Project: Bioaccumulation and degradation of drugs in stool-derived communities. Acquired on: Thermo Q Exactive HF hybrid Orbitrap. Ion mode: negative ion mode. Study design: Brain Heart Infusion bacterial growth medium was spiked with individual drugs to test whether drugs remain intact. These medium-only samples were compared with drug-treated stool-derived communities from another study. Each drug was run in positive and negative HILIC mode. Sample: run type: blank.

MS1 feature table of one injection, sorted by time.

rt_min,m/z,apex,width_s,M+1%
0.84,317.0233,5.9e4,48,-
0.84,227.9731,9.7e4,9,-
0.84,152.0185,7.5e4,8,-
0.84,209.0783,7.4e4,3,-
0.85,132.0143,7.9e4,2,-
0.85,233.0646,6.3e4,4,-
0.85,168.0378,6.1e4,3,-
0.85,334.8635,5.0e4,5,-
0.85,191.9280,4.8e4,7,-
0.85,109.0094,4.0e4,4,-
0.85,192.9325,3.9e4,5,-
0.86,244.9755,2.1e5,9,-
0.86,336.8591,2.1e5,16,-
0.86,61.0093,9.7e4,8,-
0.86,199.9415,4.8e4,4,-
0.86,263.8527,4.1e4,7,-
0.86,338.8593,3.8e4,8,-
0.86,230.0332,3.5e4,2,-
0.86,447.0283,3.0e4,2,-
0.86,151.0222,1.0e5,5,-
0.86,151.0192,8.7e4,5,-
0.86,194.9239,5.6e4,23,-
0.86,235.0205,5.3e4,9,-
0.86,205.0332,5.0e4,3,-
0.86,247.0042,4.8e4,3,-
0.86,90.9327,4.4e4,17,-
0.86,130.0165,4.3e4,4,-
0.86,216.8768,4.2e4,23,-
0.86,185.8652,3.2e4,8,-
0.87,73.0286,2.5e5,5,-
0.87,133.0114,1.9e5,5,-
0.87,107.0121,1.3e5,6,-
0.87,219.0092,8.5e4,11,-
0.87,312.9652,8.3e4,4,-
0.87,153.0149,7.5e4,8,-
0.87,161.0257,5.6e4,5,-
0.87,231.0294,5.6e4,4,-
0.87,184.9926,4.6e4,9,-
0.87,103.9194,4.5e4,32,-
0.87,389.0060,3.2e4,4,-
